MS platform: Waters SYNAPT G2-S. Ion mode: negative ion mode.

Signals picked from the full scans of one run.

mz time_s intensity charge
398.218 16 2.7e2 -
276.778 22 1.7e2 -
208.992 22 1.5e2 -
207.109 22 1.2e2 -
310.927 25 1.4e2 -
411.151 25 1.2e2 -
284.267 25 1.1e2 -
157.096 28 1.8e2 -
295.132 33 1.8e2 -
327.251 33 1.7e2 -
301.163 33 1.4e2 -
234.937 36 4.0e2 -
323.121 36 3.8e2 -
206.015 36 2.0e2 -
209.054 36 1.9e2 -
293.210 36 1.8e2 -
257.177 36 1.8e2 -
123.912 36 1.8e2 -
263.168 36 1.6e2 -
223.104 36 1.4e2 -
327.212 36 1.4e2 -
295.176 39 2.2e2 -
225.085 39 1.7e2 -
223.989 39 1.5e2 -
223.033 39 1.5e2 -
235.140 39 1.2e2 -
195.057 39 1.0e2 -
237.046 42 1.6e2 -
131.024 42 1.3e2 -
473.291 45 1.7e2 -
331.116 45 1.7e2 -
379.166 45 1.6e2 -
354.200 45 1.5e2 -
395.157 45 1.5e2 -
251.020 45 1.4e2 -
270.209 48 2.7e2 -
175.072 48 1.4e2 -
258.864 51 3.2e2 -
345.130 51 1.7e2 -
471.311 51 1.3e2 -
385.179 51 1.2e2 -
180.920 54 2.0e2 -
129.987 54 1.9e2 -
378.265 54 1.5e2 -
309.205 54 1.4e2 -
179.043 54 1.1e2 -
145.951 54 1.1e2 -
322.210 57 2.2e2 -
263.079 57 2.0e2 -
344.130 57 1.6e2 -
397.150 57 1.6e2 -
201.084 57 1.2e2 -
199.104 62 2.3e2 -
281.140 62 2.1e2 -
176.960 62 1.8e2 -
343.208 62 1.5e2 -
295.186 65 2.0e2 -
469.143 65 1.9e2 -
555.236 65 1.7e2 -
197.035 65 1.6e2 -
235.174 65 1.5e2 -
183.110 65 1.2e2 -
124.051 68 3.5e2 -
321.167 68 2.2e2 -
431.168 68 2.1e2 -
210.047 68 1.9e2 -
267.124 68 1.7e2 -
227.206 68 1.6e2 -
269.138 68 1.6e2 -
180.931 68 1.4e2 -
296.043 68 1.2e2 -
146.994 71 1.9e2 -
257.214 71 1.6e2 -
415.306 71 1.2e2 -
257.047 74 1.8e2 -
225.153 74 1.6e2 -
146.997 74 1.5e2 -
235.068 74 1.4e2 -
287.185 74 1.3e2 -
102.983 74 1.2e2 -
190.951 74 1.1e2 -
323.160 77 2.0e2 -
313.102 77 1.7e2 -
152.045 77 1.6e2 -
362.187 77 1.2e2 -
941.566 80 3.7e2 -
463.290 80 1.5e2 -
229.185 80 1.4e2 -
473.285 80 1.4e2 -
347.699 80 1.4e2 -
251.024 80 1.2e2 -
131.022 83 1.8e2 -
329.192 83 1.6e2 -
367.206 86 1.8e2 -
251.132 86 1.8e2 -
302.816 86 1.6e2 -
154.024 86 1.6e2 -
557.307 91 2.1e2 -
327.249 91 1.8e2 -
223.138 91 1.6e2 -
243.182 91 1.3e2 -
269.178 91 1.3e2 -
439.255 91 1.1e2 -
397.146 94 1.7e2 -
173.040 94 1.6e2 -
328.188 94 1.6e2 -
441.190 94 1.4e2 -
355.151 94 1.3e2 -
295.174 97 1.7e2 -
208.991 97 1.6e2 -
150.964 97 1.5e2 -
279.128 97 1.1e2 -
269.139 100 2.2e2 -
101.992 100 1.8e2 -
102.969 100 1.8e2 -
256.238 103 2.6e2 -
473.266 103 1.8e2 -
286.973 103 1.5e2 -
181.025 103 1.3e2 -
69.008 103 1.2e2 -
179.045 106 2.0e2 -
485.326 106 1.9e2 -
355.203 106 1.6e2 -
600.347 106 1.3e2 -
323.160 109 3.1e2 -
307.153 109 2.7e2 -
230.989 109 2.3e2 -
297.167 112 2.6e2 -
441.285 112 1.9e2 -
251.167 112 1.9e2 -
299.186 112 1.4e2 -
498.284 112 1.3e2 -
263.079 115 2.5e2 -
267.162 115 2.2e2 -
173.127 115 1.5e2 -
298.245 115 1.5e2 -
197.032 115 1.4e2 -
283.227 115 1.3e2 -
287.186 115 1.3e2 -
295.178 120 2.6e2 -
295.187 120 1.8e2 -
134.058 120 1.7e2 -
239.097 120 1.6e2 -
393.220 123 1.5e2 -
488.285 123 1.4e2 -
131.023 123 1.3e2 -
219.108 126 2.3e2 -
433.319 126 1.9e2 -
313.198 126 1.9e2 -
295.119 126 1.9e2 -
435.263 126 1.8e2 -
471.311 126 1.8e2 -
443.285 126 1.7e2 -
185.089 126 1.5e2 -
166.042 126 1.4e2 -
354.196 126 1.2e2 -
267.057 126 1.1e2 -
469.139 129 2.2e2 -
265.998 129 2.1e2 -
209.055 129 2.1e2 -
323.217 129 2.0e2 -
210.047 129 1.9e2 -
224.061 129 1.8e2 -
255.200 129 1.7e2 -
237.045 129 1.4e2 -
423.150 129 1.4e2 -
249.037 129 1.4e2 -
243.127 129 1.3e2 -
337.162 132 2.8e2 -
208.032 132 2.4e2 -
211.140 132 1.8e2 -
492.968 132 1.7e2 -
169.095 132 1.5e2 -
367.211 132 1.4e2 -
514.297 135 3.0e2 -
223.990 135 1.6e2 -
283.057 135 1.4e2 -
620.976 135 1.4e2 -
157.096 135 1.3e2 -
229.149 138 2.2e2 -
322.209 138 2.1e2 -
395.166 138 1.8e2 -
269.176 138 1.7e2 -
294.063 138 1.4e2 -
86.998 138 1.4e2 -
285.243 141 2.4e2 -
298.129 141 1.7e2 -
325.129 141 1.4e2 -
267.158 144 3.6e2 -
129.986 144 2.4e2 -
243.182 144 1.9e2 -
471.315 144 1.5e2 -
377.076 144 1.4e2 -
182.054 144 1.3e2 -
378.151 144 1.3e2 -
285.169 144 1.3e2 -
299.146 144 1.2e2 -
391.240 149 1.9e2 -
585.330 149 1.9e2 -
243.163 149 1.9e2 -
439.256 149 1.7e2 -
321.170 149 1.7e2 -
125.108 149 1.4e2 -
491.321 152 2.2e2 -
227.170 152 1.6e2 -
485.199 155 2.2e2 -
473.289 155 1.9e2 -
396.135 155 1.8e2 -
367.170 155 1.7e2 -
159.076 155 1.6e2 -
377.152 155 1.6e2 -
514.302 158 3.0e2 -
410.154 158 1.9e2 -
145.060 158 1.9e2 -
223.138 158 1.8e2 -
368.227 158 1.6e2 -
267.146 161 3.8e2 -
337.178 161 3.4e2 -
475.158 161 2.5e2 -
441.239 161 2.4e2 -
485.329 161 2.2e2 -
354.198 161 1.9e2 -
235.070 161 1.8e2 -
101.992 161 1.5e2 -
307.118 161 1.2e2 -
529.273 161 1.2e2 -
365.229 164 2.5e2 -
322.212 164 2.0e2 -
258.058 164 2.0e2 -
313.105 164 1.6e2 -
492.329 164 1.5e2 -
181.888 164 1.5e2 -
208.032 164 1.3e2 -
337.167 167 2.1e2 -
293.212 167 2.0e2 -
655.394 170 2.4e2 -
579.209 170 2.1e2 -
208.994 170 2.0e2 -
255.162 170 2.0e2 -
131.023 170 2.0e2 -
378.267 170 1.7e2 -
209.161 170 1.6e2 -
295.184 170 1.6e2 -
398.224 170 1.6e2 -
197.161 173 2.1e2 -
239.068 173 2.1e2 -
187.049 173 2.1e2 -
300.260 173 1.6e2 -
395.156 173 1.5e2 -
287.067 178 3.8e2 -
514.298 178 3.1e2 -
342.194 178 3.0e2 -
193.095 178 2.6e2 -
218.988 178 2.2e2 -
152.045 178 2.2e2 -
131.002 178 2.1e2 -
738.429 178 2.0e2 -
571.320 178 2.0e2 -
1032.492 178 1.9e2 -
237.115 178 1.7e2 -
69.007 178 1.5e2 -
805.356 181 3.5e2 -
255.126 181 2.7e2 -
510.288 181 2.3e2 -
503.296 181 2.1e2 -
461.141 181 2.1e2 -
214.056 181 2.0e2 -
223.037 181 1.6e2 -
240.029 181 1.6e2 -
433.317 181 1.3e2 -
431.170 184 2.3e2 -
249.042 184 1.9e2 -
469.136 184 1.8e2 -
166.026 184 1.7e2 -
253.181 184 1.7e2 -
467.293 184 1.2e2 -
171.074 187 2.5e2 -
196.068 187 2.4e2 -
304.910 187 2.3e2 -
166.041 187 2.1e2 -
338.117 187 1.8e2 -
742.445 187 1.7e2 -
441.186 187 1.6e2 -
169.095 187 1.3e2 -
666.016 190 2.5e2 -
146.996 190 2.4e2 -
381.150 190 2.2e2 -
188.042 190 1.4e2 -
197.032 193 2.4e2 -
341.262 193 2.3e2 -
1017.569 193 1.8e2 1
342.193 196 4.0e2 -
225.081 196 2.1e2 -
185.089 196 1.9e2 -
295.128 196 1.8e2 -
287.148 196 1.8e2 -
736.453 196 1.7e2 -
313.101 199 2.8e2 -
229.148 199 1.9e2 -
171.992 199 1.8e2 -
281.103 199 1.6e2 -
258.053 202 3.1e2 -
222.045 202 1.7e2 -
239.070 207 2.9e2 -
395.237 207 2.6e2 -
355.200 207 2.3e2 -
305.174 207 2.1e2 -
195.039 207 1.9e2 -
423.147 207 1.9e2 -
439.257 207 1.9e2 -
347.109 207 1.8e2 -
255.197 207 1.7e2 -
379.173 207 1.7e2 -
788.930 210 3.7e2 -
251.097 210 3.1e2 -
257.177 210 2.8e2 -
351.185 210 2.7e2 -
641.387 210 2.6e2 -
299.184 210 2.6e2 -
415.217 210 2.5e2 -
102.968 210 2.4e2 -
449.274 210 2.4e2 -
379.205 210 2.4e2 -
405.252 210 2.2e2 -
167.115 210 2.2e2 -
660.354 210 2.0e2 -
265.110 210 1.8e2 -
313.172 213 3.4e2 -
335.183 213 3.3e2 -
350.117 213 3.2e2 -
473.286 213 3.0e2 -
397.145 213 2.8e2 -
310.146 213 2.7e2 -
336.222 213 2.6e2 -
339.246 213 2.5e2 -
295.153 213 2.4e2 -
240.031 213 2.3e2 -
245.987 213 2.0e2 -
455.231 213 2.0e2 -
249.034 213 1.9e2 -
409.175 213 1.8e2 -
93.047 213 1.6e2 -
409.261 213 1.4e2 -
287.185 216 3.6e2 -
309.203 216 3.0e2 -
519.343 216 2.8e2 -
251.132 216 2.7e2 -
220.152 216 2.5e2 -
367.276 216 2.5e2 -
367.205 216 2.4e2 -
382.238 216 2.3e2 -
368.227 216 2.3e2 -
726.334 216 2.2e2 -
413.216 216 2.2e2 -
401.113 216 2.1e2 -
443.283 216 2.1e2 -
237.117 216 2.1e2 -
393.219 216 2.1e2 -
243.971 216 1.9e2 -
283.155 216 1.9e2 -
209.160 216 1.9e2 -
134.057 216 1.6e2 -
500.275 216 1.6e2 -
355.276 216 1.5e2 -
267.126 216 1.4e2 -
716.425 219 3.6e2 -
616.316 219 3.5e2 -
342.197 219 3.2e2 -
365.147 219 3.1e2 -
395.245 219 3.0e2 -
620.975 219 2.8e2 -
209.100 219 2.6e2 -
285.132 219 2.4e2 -
413.180 219 2.2e2 -
383.231 219 2.2e2 -
492.967 219 2.0e2 -
500.281 219 1.9e2 -
513.283 219 1.9e2 -
422.216 219 1.8e2 -
299.147 219 1.6e2 -
425.242 222 3.9e2 -
492.328 222 3.7e2 -
613.359 222 3.2e2 -
269.249 222 3.1e2 -
257.214 222 2.6e2 -
293.210 222 2.6e2 -
426.231 222 2.5e2 -
433.176 222 2.3e2 -
179.045 222 2.1e2 -
145.096 222 2.0e2 -
215.170 222 2.0e2 -
224.061 222 2.0e2 -
210.046 222 1.9e2 -
377.150 222 1.9e2 -
251.060 222 1.8e2 -
481.309 222 1.6e2 -
351.176 225 3.3e2 -
391.241 225 3.1e2 -
474.266 225 2.8e2 -
253.183 225 2.6e2 -
